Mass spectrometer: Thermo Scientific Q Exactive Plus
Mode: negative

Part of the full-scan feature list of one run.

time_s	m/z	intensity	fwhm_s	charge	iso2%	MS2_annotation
38	289.950	1.7e6	4	1	29
40	158.979	5.1e7	4	1	15
40	272.959	4.2e7	3	1	27
40	386.940	1.3e7	3	-	-
40	387.941	5.5e6	3	-	-
40	500.920	5.2e6	3	-	-
40	388.937	5.1e6	3	1	14
40	130.984	4.3e6	4	1	13
40	114.989	4.0e6	3	1	13
40	502.918	3.1e6	3	1	22
40	501.921	3.0e6	3	-	-
40	244.964	1.8e6	3	1	27
40	472.925	1.6e6	3	-	-
40	174.956	1.5e6	4	-	-
40	288.937	1.4e6	3	1	10
40	614.900	1.4e6	2	-	-
40	616.899	1.2e6	2	1	32
40	615.902	1.2e6	2	-	-
40	586.906	1.1e6	2	-	-
40	730.880	1.1e6	2	1	36
40	473.926	9.9e5	3	-	-
41	373.059	3.2e6	3	-	-
41	309.167	1.2e6	4	1	-	C12H25N2O7-
42	307.151	5.0e7	3	1	2	C12H23N2O7-
42	145.098	1.4e7	4	1	-
42	259.079	1.0e7	2	-	-
42	469.204	1.9e6	3	-	-	C18H33N2O12-
42	218.115	1.6e6	3	-	-
42	261.077	1.4e6	2	-	-
42	279.157	1.1e6	3	-	-
42	154.062	1.4e7	5	1	-
42	213.086	6.0e6	2	-	-
42	391.113	4.8e6	2	1	-
42	375.139	2.6e6	2	-	-	C13H24N2NaO9-
42	131.083	1.4e6	3	-	-
43	229.060	5.8e6	3	-	-
44	112.986	2.1e7	3	-	-
44	296.883	1.2e7	3	-	-
44	130.958	3.2e6	3	-	-
44	700.717	1.8e6	2	-	-
